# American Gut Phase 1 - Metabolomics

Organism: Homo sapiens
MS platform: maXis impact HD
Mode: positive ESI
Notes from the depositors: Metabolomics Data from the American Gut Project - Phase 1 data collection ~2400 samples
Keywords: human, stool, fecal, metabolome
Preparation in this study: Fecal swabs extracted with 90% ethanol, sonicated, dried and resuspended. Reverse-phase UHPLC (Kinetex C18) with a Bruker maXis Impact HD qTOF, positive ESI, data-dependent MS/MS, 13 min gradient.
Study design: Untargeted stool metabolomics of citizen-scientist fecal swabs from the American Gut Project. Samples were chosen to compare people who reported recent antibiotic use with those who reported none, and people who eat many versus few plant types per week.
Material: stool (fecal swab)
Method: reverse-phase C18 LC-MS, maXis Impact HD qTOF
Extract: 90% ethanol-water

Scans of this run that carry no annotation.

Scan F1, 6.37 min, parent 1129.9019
135.116 (3), 149.134 (4), 163.148 (3), 181.122 (2), 195.137 (4), 209.154 (4), 223.170 (3), 237.185 (3), 245.225 (2), 249.184 (3), 263.202 (3), 323.274 (4), 341.284 (11), 359.294 (100), 360.298 (22), 735.592 (7), 736.595 (4), 753.604 (29), 754.611 (17), 755.610 (4)

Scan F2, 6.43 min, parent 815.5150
89.058 (3), 121.062 (1), 133.084 (2), 177.112 (2), 184.072 (7), 185.072 (1), 199.092 (2), 259.114 (1), 261.222 (1), 287.146 (2), 291.228 (2), 331.176 (2), 347.172 (1), 692.376 (1), 729.401 (3), 751.388 (1), 785.912 (1), 811.414 (6), 811.562 (5), 811.991 (2), 812.413 (3), 812.458 (1), 812.499 (2), 812.559 (3), 813.012 (3), 813.415 (3), 813.457 (1), 815.513 (100)

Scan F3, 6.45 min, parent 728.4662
89.060 (5), 121.099 (2), 147.085 (2), 199.097 (3), 283.241 (3), 355.274 (2), 425.267 (3), 435.222 (3), 463.248 (2), 485.287 (3), 507.286 (3), 545.301 (5), 546.313 (5), 605.328 (13), 606.331 (3), 607.335 (2), 618.993 (2), 619.395 (2), 641.350 (4), 642.353 (4), 665.346 (15), 666.360 (3), 721.982 (2), 725.373 (58), 725.471 (3), 726.376 (28), 726.928 (4), 728.464 (100)

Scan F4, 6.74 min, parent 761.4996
89.059 (25), 127.148 (13), 128.061 (10), 133.086 (23), 135.117 (12), 161.127 (11), 165.097 (23), 175.100 (10), 175.148 (14), 177.108 (26), 184.075 (33), 187.151 (12), 189.109 (14), 272.188 (14), 288.188 (14), 359.251 (11), 398.312 (11), 465.286 (16), 525.322 (33), 526.331 (12), 539.536 (10), 577.346 (15), 705.373 (22), 726.965 (13), 735.278 (10), 752.968 (12), 759.770 (12), 761.503 (100)

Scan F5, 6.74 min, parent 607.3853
80.057 (8), 89.058 (19), 133.084 (14), 144.074 (12), 165.087 (23), 166.094 (15), 174.072 (7), 177.110 (14), 183.220 (8), 189.169 (8), 190.124 (7), 210.112 (14), 212.148 (7), 221.139 (18), 232.129 (12), 243.147 (7), 254.141 (9), 325.270 (22), 419.221 (7), 549.316 (10), 570.347 (9), 596.890 (9), 602.689 (7), 604.385 (14), 604.421 (8), 604.905 (16), 605.418 (42), 607.390 (100)

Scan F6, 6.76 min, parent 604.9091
85.100 (24), 89.060 (23), 133.084 (33), 177.110 (39), 208.140 (20), 210.124 (55), 232.130 (17), 244.166 (20), 276.155 (33), 288.157 (17), 291.233 (32), 333.185 (25), 333.708 (24), 353.281 (25), 367.255 (18), 382.882 (17), 391.694 (18), 438.801 (21), 483.284 (17), 505.312 (31), 547.340 (20), 584.257 (19), 586.323 (21), 587.431 (18), 596.398 (25), 596.894 (54), 601.393 (22), 604.917 (100)

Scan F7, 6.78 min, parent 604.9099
89.059 (83), 133.091 (38), 165.086 (34), 177.112 (100), 188.107 (44), 221.137 (41), 224.135 (31), 227.237 (26), 232.127 (29), 243.150 (23), 255.237 (42), 265.146 (30), 266.172 (24), 271.264 (26), 279.048 (26), 288.142 (27), 355.220 (23), 373.210 (24), 506.264 (24), 549.366 (27), 572.851 (26), 585.288 (30), 596.390 (50), 596.885 (50), 602.932 (25), 603.005 (39), 603.355 (50), 604.911 (94)

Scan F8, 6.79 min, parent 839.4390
87.043 (8), 89.061 (4), 133.095 (7), 150.139 (5), 190.118 (4), 211.136 (4), 291.235 (7), 349.205 (4), 357.144 (4), 480.320 (5), 578.342 (5), 598.325 (5), 599.348 (11), 600.357 (7), 659.383 (9), 660.415 (7), 717.416 (6), 719.435 (5), 720.407 (11), 757.448 (4), 777.445 (6), 779.419 (13), 780.414 (8), 781.414 (4), 835.615 (6), 836.487 (6), 837.468 (24), 839.445 (100)

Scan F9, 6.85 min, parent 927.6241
85.106 (1), 89.058 (1), 133.086 (6), 177.113 (2), 242.280 (1), 249.165 (2), 565.342 (2), 566.355 (1), 623.393 (1), 625.359 (2), 685.380 (2), 686.379 (2), 745.415 (3), 746.404 (2), 803.449 (1), 805.431 (3), 807.463 (2), 863.466 (1), 865.463 (5), 866.460 (3), 923.514 (5), 923.672 (10), 924.499 (2), 924.678 (4), 925.167 (1), 925.473 (29), 925.660 (3), 927.623 (100)

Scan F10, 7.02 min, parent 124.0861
79.055 (4), 124.087 (100)

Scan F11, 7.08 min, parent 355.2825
87.046 (1), 94.038 (1), 95.020 (2), 101.041 (2), 107.051 (1), 109.052 (1), 113.078 (2), 116.058 (1), 117.072 (2), 122.107 (1), 129.072 (1), 131.088 (2), 145.106 (1), 147.083 (2), 201.899 (1), 213.172 (1), 223.930 (1), 251.277 (1), 285.023 (1), 291.334 (2), 295.281 (1), 313.296 (4), 314.300 (2), 331.300 (13), 332.304 (3), 333.295 (2), 349.309 (2), 355.282 (100)

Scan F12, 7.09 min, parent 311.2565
86.095 (5), 105.100 (5), 129.089 (5), 135.117 (3), 150.067 (8), 151.144 (4), 163.151 (8), 165.058 (7), 181.053 (4), 290.226 (5), 293.286 (9), 309.125 (4), 309.165 (5), 309.204 (5), 311.258 (100)

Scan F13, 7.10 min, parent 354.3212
99.059 (14), 111.123 (23), 113.076 (17), 115.046 (11), 129.074 (14), 131.087 (28), 135.081 (13), 205.119 (28), 221.231 (11), 235.217 (16), 252.276 (15), 295.255 (14), 295.291 (13), 313.291 (47), 314.281 (15), 331.305 (100), 332.295 (36), 332.825 (12), 333.304 (10), 336.297 (13), 351.302 (16), 352.165 (15), 352.775 (21), 354.317 (36)

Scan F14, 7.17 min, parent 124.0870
83.059 (3), 124.087 (100)

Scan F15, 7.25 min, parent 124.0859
85.041 (3), 124.087 (100)

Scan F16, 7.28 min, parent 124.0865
83.061 (2), 124.087 (100)

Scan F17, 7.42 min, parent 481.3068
87.044 (2), 89.058 (12), 90.063 (1), 99.112 (1), 133.085 (7), 144.075 (1), 146.105 (1), 166.092 (2), 175.096 (2), 177.114 (3), 178.115 (1), 180.110 (1), 188.107 (1), 221.140 (3), 239.248 (1), 269.237 (1), 283.168 (1), 283.263 (19), 284.264 (4), 337.246 (1), 362.224 (1), 373.213 (1), 419.130 (1), 448.802 (1), 470.316 (2), 475.837 (2), 479.346 (2), 481.309 (100)

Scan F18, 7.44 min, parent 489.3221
85.099 (2), 89.058 (9), 90.062 (2), 127.147 (2), 133.086 (6), 144.077 (5), 155.178 (1), 166.089 (6), 177.112 (3), 188.102 (8), 199.127 (1), 210.119 (3), 221.137 (4), 232.131 (2), 254.145 (3), 283.262 (3), 333.192 (1), 337.246 (2), 373.216 (8), 373.719 (5), 419.222 (2), 477.859 (1), 478.332 (11), 478.820 (3), 479.342 (2), 487.335 (2), 487.365 (3), 489.322 (100)

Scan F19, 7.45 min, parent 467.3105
89.059 (12), 99.084 (1), 102.069 (1), 133.085 (11), 144.075 (1), 155.099 (2), 159.088 (1), 166.090 (4), 177.110 (5), 188.069 (2), 188.102 (5), 199.125 (2), 200.105 (1), 205.100 (1), 210.117 (2), 211.242 (1), 221.139 (1), 232.128 (3), 234.133 (1), 283.265 (1), 299.298 (1), 351.199 (6), 351.702 (2), 352.199 (1), 456.318 (3), 456.825 (3), 464.816 (1), 467.310 (100)

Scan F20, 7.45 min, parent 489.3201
85.101 (5), 86.063 (3), 89.059 (6), 133.088 (8), 144.075 (6), 147.036 (4), 166.092 (3), 177.888 (3), 188.102 (9), 211.247 (5), 222.084 (3), 232.126 (4), 276.165 (6), 283.267 (7), 297.250 (3), 315.244 (3), 373.193 (6), 373.217 (9), 374.217 (5), 377.217 (4), 388.121 (4), 478.334 (13), 478.845 (8), 486.193 (3), 486.848 (3), 487.328 (10), 487.367 (3), 489.323 (100)

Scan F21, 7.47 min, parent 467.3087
85.099 (3), 89.057 (10), 93.085 (9), 109.104 (5), 133.084 (4), 144.080 (6), 146.054 (6), 175.133 (5), 177.112 (7), 188.069 (20), 189.077 (4), 205.097 (8), 227.198 (4), 232.130 (3), 267.908 (4), 276.155 (3), 279.229 (4), 300.312 (4), 315.226 (4), 341.285 (4), 351.209 (11), 351.686 (5), 415.251 (3), 456.327 (5), 456.826 (4), 465.252 (4), 465.323 (5), 467.310 (100)

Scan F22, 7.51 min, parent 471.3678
81.069 (5), 95.084 (4), 102.067 (7), 131.065 (5), 137.009 (5), 177.111 (3), 193.116 (6), 205.087 (5), 206.102 (4), 286.819 (4), 289.156 (4), 309.281 (9), 353.214 (5), 372.273 (4), 419.317 (4), 457.334 (3), 465.198 (3), 469.264 (9), 471.362 (100)

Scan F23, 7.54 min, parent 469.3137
77.038 (1), 80.056 (1), 84.088 (1), 87.045 (1), 89.058 (2), 146.063 (1), 147.119 (1), 155.097 (1), 188.073 (1), 189.086 (1), 213.067 (1), 221.135 (1), 260.876 (1), 287.124 (1), 294.214 (1), 411.306 (1), 413.970 (1), 421.349 (1), 424.936 (1), 425.248 (1), 429.174 (1), 449.411 (1), 451.238 (1), 451.326 (1), 466.378 (1), 467.324 (1), 467.542 (1), 469.314 (100)

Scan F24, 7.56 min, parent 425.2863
83.087 (3), 85.028 (2), 89.059 (2), 149.099 (3), 153.126 (3), 283.270 (2), 284.075 (4), 287.919 (3), 313.298 (3), 405.365 (3), 423.421 (2), 425.290 (100)

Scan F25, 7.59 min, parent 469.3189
107.076 (5), 152.995 (5), 167.073 (3), 177.105 (5), 187.039 (5), 188.065 (5), 193.111 (5), 206.085 (5), 223.161 (7), 231.076 (4), 239.148 (4), 253.178 (6), 264.249 (4), 297.261 (6), 355.228 (4), 412.310 (11), 447.216 (6), 451.345 (5), 466.517 (4), 467.376 (4), 469.314 (100)

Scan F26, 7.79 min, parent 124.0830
83.060 (8), 84.043 (2), 107.061 (2), 124.086 (100)

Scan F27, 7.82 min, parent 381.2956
109.100 (12), 137.130 (11), 195.178 (8), 213.161 (8), 218.835 (6), 241.197 (7), 263.200 (10), 265.189 (6), 338.279 (10), 338.332 (6), 365.343 (6), 379.307 (6), 381.301 (100)

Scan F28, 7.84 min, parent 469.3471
104.069 (6), 132.077 (5), 135.113 (6), 145.102 (6), 155.109 (8), 159.092 (6), 182.937 (11), 187.032 (8), 188.069 (17), 193.193 (7), 205.101 (17), 209.180 (7), 239.149 (7), 261.193 (9), 283.266 (9), 293.136 (9), 299.258 (8), 341.294 (7), 419.140 (7), 451.415 (5), 466.292 (7), 467.058 (10), 467.336 (6), 469.347 (100)

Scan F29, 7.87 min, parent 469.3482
83.084 (10), 89.058 (9), 97.065 (6), 97.099 (6), 173.118 (5), 187.036 (22), 188.061 (7), 205.193 (8), 229.162 (7), 232.072 (6), 242.897 (7), 266.857 (6), 274.103 (9), 279.199 (4), 280.116 (6), 290.282 (6), 319.166 (10), 368.166 (10), 379.338 (6), 397.357 (5), 466.828 (7), 467.332 (6), 467.369 (7), 469.349 (100)

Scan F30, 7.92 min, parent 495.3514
87.043 (6), 89.058 (48), 95.083 (5), 114.878 (3), 117.090 (5), 130.062 (3), 133.085 (40), 142.090 (3), 155.103 (4), 166.089 (3), 169.101 (3), 177.114 (33), 199.125 (7), 221.138 (7), 222.135 (3), 267.272 (3), 298.280 (5), 309.191 (3), 311.222 (4), 311.294 (100), 312.297 (39), 313.298 (9), 327.179 (3), 362.225 (6), 362.726 (3), 459.262 (4), 493.316 (4), 493.369 (5)

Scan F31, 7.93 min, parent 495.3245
81.069 (2), 85.100 (2), 87.042 (3), 89.059 (15), 95.085 (4), 102.068 (2), 124.122 (2), 131.068 (2), 133.085 (17), 134.090 (2), 155.096 (3), 177.113 (8), 178.117 (3), 199.126 (2), 221.138 (5), 265.168 (2), 267.267 (3), 298.277 (2), 311.294 (76), 312.297 (17), 313.296 (2), 362.223 (2), 495.323 (100)

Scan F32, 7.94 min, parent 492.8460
79.051 (3), 80.054 (3), 89.057 (19), 95.083 (3), 96.087 (2), 97.105 (3), 131.067 (2), 133.085 (22), 137.013 (3), 157.091 (3), 177.109 (8), 199.120 (3), 201.073 (2), 221.095 (3), 265.164 (3), 267.268 (5), 277.779 (2), 297.238 (3), 297.280 (11), 309.189 (3), 311.294 (100), 312.298 (22), 313.306 (6), 435.261 (3), 437.233 (2), 474.376 (4), 475.309 (3), 489.885 (2)

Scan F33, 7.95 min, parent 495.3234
87.042 (1), 89.058 (8), 124.071 (1), 133.087 (6), 155.100 (1), 175.097 (1), 177.110 (6), 221.148 (2), 267.273 (1), 311.293 (39), 312.299 (11), 339.240 (1), 362.219 (1), 435.363 (1), 495.324 (100)

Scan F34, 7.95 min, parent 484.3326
81.069 (4), 85.098 (4), 87.043 (7), 88.045 (4), 89.036 (4), 89.058 (11), 99.079 (4), 99.117 (4), 102.070 (4), 109.099 (5), 177.115 (3), 188.103 (6), 210.156 (3), 232.137 (4), 256.268 (4), 267.271 (4), 299.214 (3), 305.221 (4), 311.294 (100), 312.296 (16), 351.165 (5), 377.212 (4), 396.295 (3), 425.339 (3), 457.292 (4), 464.400 (4), 481.267 (4), 481.344 (4)

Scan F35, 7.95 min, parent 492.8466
89.058 (31), 97.100 (3), 99.119 (3), 131.065 (3), 133.084 (20), 155.013 (3), 155.101 (9), 157.088 (3), 166.090 (3), 173.154 (3), 177.114 (6), 178.111 (3), 250.181 (5), 267.177 (4), 272.150 (3), 297.276 (5), 298.283 (7), 309.184 (3), 311.247 (3), 311.293 (100), 312.300 (21), 316.177 (4), 321.237 (4), 353.211 (3), 361.256 (3), 412.371 (4), 479.383 (4), 484.829 (4)

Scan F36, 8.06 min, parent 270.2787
218.261 (6), 270.279 (100)

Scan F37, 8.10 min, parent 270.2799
97.101 (7), 149.083 (5), 186.098 (6), 197.150 (5), 230.137 (8), 252.269 (11), 270.277 (100)

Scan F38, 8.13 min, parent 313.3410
89.073 (4), 95.083 (5), 150.008 (2), 179.173 (3), 191.163 (4), 237.120 (3), 267.134 (2), 275.134 (3), 275.287 (2), 297.054 (2), 311.254 (9), 311.296 (100)

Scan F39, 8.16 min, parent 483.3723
85.060 (4), 85.101 (5), 118.080 (2), 123.115 (3), 133.088 (3), 201.139 (5), 211.239 (3), 240.879 (4), 283.260 (3), 315.290 (3), 355.264 (3), 360.373 (3), 419.081 (3), 449.318 (4), 466.363 (2), 480.270 (3), 481.246 (4), 483.366 (100)

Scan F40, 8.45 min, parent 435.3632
98.984 (100), 109.061 (6), 113.131 (3), 116.995 (5), 123.119 (4), 173.983 (4), 178.998 (5), 183.146 (4), 191.106 (3), 198.997 (3), 203.179 (4), 210.990 (3), 213.015 (7), 220.179 (5), 225.134 (4), 227.110 (4), 236.203 (2), 256.207 (3), 267.096 (3), 267.171 (5), 270.213 (3), 312.285 (3), 393.319 (3), 416.812 (3), 433.298 (15)

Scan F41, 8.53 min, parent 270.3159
85.102 (11), 107.966 (6), 164.138 (15), 187.055 (7), 217.129 (7), 270.312 (100)

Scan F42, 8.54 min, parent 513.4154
81.031 (3), 83.084 (1), 85.027 (1), 108.087 (2), 117.088 (4), 133.082 (2), 148.104 (2), 149.134 (3), 175.132 (3), 178.955 (3), 233.167 (2), 237.130 (2), 252.232 (1), 323.217 (3), 324.837 (1), 328.192 (2), 369.364 (2), 371.238 (1), 377.319 (2), 387.241 (2), 473.339 (1), 497.368 (1), 508.707 (1), 510.469 (1), 511.363 (23), 513.414 (100)

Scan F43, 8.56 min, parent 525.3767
89.059 (6), 117.094 (3), 139.151 (6), 157.119 (4), 171.105 (5), 190.904 (6), 196.140 (5), 203.182 (6), 230.156 (5), 244.169 (6), 264.203 (4), 280.175 (6), 287.252 (3), 289.159 (3), 310.076 (3), 311.294 (7), 331.307 (3), 347.195 (3), 518.710 (3), 522.340 (5), 522.518 (4), 522.594 (37), 523.452 (4), 523.494 (3), 523.604 (7), 525.377 (100)

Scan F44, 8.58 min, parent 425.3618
85.023 (7), 86.096 (4), 87.045 (5), 95.083 (5), 129.058 (4), 150.155 (4), 170.156 (6), 189.072 (4), 191.120 (5), 307.315 (4), 311.298 (4), 339.239 (6), 349.187 (5), 364.752 (8), 380.408 (8), 405.374 (4), 410.349 (5), 423.279 (5), 425.361 (100)

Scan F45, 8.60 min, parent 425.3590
87.046 (7), 98.982 (5), 121.100 (5), 130.057 (7), 173.101 (8), 179.144 (5), 184.071 (6), 200.059 (4), 221.106 (4), 245.983 (6), 285.812 (4), 336.338 (6), 380.298 (4), 385.754 (4), 420.818 (4), 423.387 (5), 425.360 (100)

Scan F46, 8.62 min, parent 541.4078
85.063 (8), 187.114 (7), 215.145 (7), 264.274 (11), 273.188 (9), 274.271 (6), 281.300 (4), 282.274 (22), 283.277 (7), 299.304 (9), 300.295 (6), 358.072 (5), 372.097 (5), 372.243 (4), 452.320 (9), 461.261 (6), 499.960 (4), 500.821 (5), 516.888 (10), 522.477 (5), 529.928 (9), 530.403 (6), 538.380 (41), 538.543 (19), 538.872 (19), 539.541 (5), 539.890 (10), 541.412 (100)

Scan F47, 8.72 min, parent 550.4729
91.052 (38), 99.080 (51), 117.090 (39), 139.111 (16), 157.124 (20), 168.033 (20), 175.131 (15), 182.158 (20), 183.110 (19), 225.040 (22), 233.176 (32), 250.170 (27), 269.167 (22), 281.301 (18), 282.277 (28), 296.256 (27), 333.208 (23), 339.326 (100), 355.070 (15), 407.317 (15), 494.015 (22), 501.336 (22), 527.390 (17), 533.435 (19), 534.414 (22), 547.579 (22), 548.514 (28), 550.470 (21)

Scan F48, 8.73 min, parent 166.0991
123.077 (4), 124.085 (30), 125.092 (5), 126.059 (4), 166.096 (100)

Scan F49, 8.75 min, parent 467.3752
89.060 (89), 97.094 (54), 98.068 (59), 98.986 (95), 111.115 (100), 133.084 (95), 188.910 (65), 226.053 (49), 233.190 (49), 243.153 (46), 275.100 (57), 283.167 (46), 306.089 (51), 380.071 (73), 410.197 (86), 449.315 (54), 464.377 (54)

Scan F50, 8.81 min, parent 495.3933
98.984 (100), 116.994 (5), 141.173 (2), 267.170 (23), 285.176 (2), 435.359 (20), 435.504 (2), 436.363 (2), 457.340 (13), 492.790 (2), 493.221 (2), 493.541 (4)

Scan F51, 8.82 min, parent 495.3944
98.984 (100), 100.985 (2), 267.175 (16), 283.174 (2), 435.360 (16), 436.354 (6), 457.347 (8), 458.353 (4), 475.831 (3), 492.561 (2), 493.559 (4)
